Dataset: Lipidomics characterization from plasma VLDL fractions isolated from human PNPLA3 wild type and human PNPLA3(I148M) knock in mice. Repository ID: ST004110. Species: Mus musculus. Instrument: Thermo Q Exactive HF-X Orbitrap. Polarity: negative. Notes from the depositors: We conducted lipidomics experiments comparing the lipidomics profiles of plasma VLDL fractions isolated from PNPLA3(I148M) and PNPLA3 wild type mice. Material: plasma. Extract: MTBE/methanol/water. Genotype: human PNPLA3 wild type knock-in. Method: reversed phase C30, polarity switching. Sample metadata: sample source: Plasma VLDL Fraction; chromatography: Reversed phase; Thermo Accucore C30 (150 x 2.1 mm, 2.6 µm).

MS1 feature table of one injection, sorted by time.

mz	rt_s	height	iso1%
299.9192	657	9.3e4	-
294.9521	658	1.1e5	-
634.8843	658	1.0e5	-
1366.9807	658	8.9e4	-
756.9464	658	8.7e4	-
523.5105	658	8.4e4	-
248.8300	659	1.4e5	-
243.0607	659	8.3e4	-
249.9640	661	1.6e5	-
454.4359	661	1.2e5	-
486.9528	662	8.1e4	-
762.6041	662	9.8e4	-
253.1450	662	8.2e4	-
357.1167	664	9.6e4	-
602.8542	665	9.5e4	-
555.4991	665	8.3e4	-
248.9495	666	2.9e5	-
497.4591	667	8.5e4	-
404.0951	669	1.2e5	-
367.1357	669	1.0e5	-
249.9640	669	1.5e5	-
845.5958	670	2.2e5	-
690.9561	670	1.0e5	-
593.5276	673	8.4e4	-
638.8141	674	9.3e4	-
262.9898	674	8.7e4	-
346.8723	676	2.5e5	-
213.9104	676	2.0e5	-
1866.9418	677	9.1e4	-
576.8828	677	8.2e4	-
236.9300	677	9.9e4	-
284.9430	679	8.9e4	-
249.0135	679	8.8e4	-
1165.9891	679	8.1e4	-
801.5492	680	1.1e5	-
267.0680	681	8.4e4	-
236.1057	681	8.3e4	-
224.9051	682	1.4e5	-
582.8832	682	8.8e4	-
248.9381	683	2.4e5	-
800.5471	683	1.6e5	-
456.8985	683	8.6e4	-
249.9639	683	1.8e5	-
330.1122	683	1.1e5	-
679.5647	683	1.1e5	-
342.0537	683	9.2e4	-
523.5102	683	8.7e4	-
348.8698	684	2.0e5	-
356.9016	684	1.3e5	-
353.9549	684	1.1e5	-
346.8722	685	2.6e5	-
733.5515	687	8.3e4	-
850.5621	688	1.9e5	-
793.6296	688	8.3e4	-
588.8363	691	9.5e4	-
249.1178	691	1.1e5	-
823.6260	691	1.0e5	-
844.9485	691	8.2e4	-
586.8387	691	8.1e4	-
590.8984	692	9.1e4	-
236.1059	692	9.0e4	-
658.8203	693	1.0e5	-
248.9379	694	3.3e5	-
248.8267	694	1.1e5	-
262.9898	694	9.5e4	-
528.4705	694	8.4e4	-
396.8918	694	8.4e4	-
1165.9893	694	8.2e4	-
250.1604	695	1.4e5	-
203.0601	695	9.0e4	-
507.2078	695	8.6e4	-
245.9891	697	1.1e5	-
1866.9374	697	9.3e4	-
356.9014	697	9.2e4	-
348.8597	698	2.1e5	-
732.6269	698	1.9e5	-
498.7867	698	1.7e5	-
250.9806	698	1.5e5	-
248.8306	698	1.4e5	-
317.9658	698	1.3e5	-
225.8971	698	2.9e5	-
215.8684	698	2.4e5	-
299.9193	698	1.6e5	-
222.8784	699	2.1e5	-
220.8775	699	1.5e5	-
349.8755	699	1.0e5	-
224.9078	700	1.4e5	-
1533.9553	700	8.3e4	-
824.5466	701	1.1e5	-
285.9095	701	9.5e4	-
840.9471	701	9.4e4	-
235.9192	701	8.1e4	-
317.0967	701	8.1e4	-
230.0415	702	1.0e5	-
357.1166	702	9.0e4	-
826.5624	703	2.6e5	-
743.5960	703	1.0e5	-
640.8106	703	1.0e5	-
730.6589	703	8.5e4	-
215.8682	705	2.0e5	-
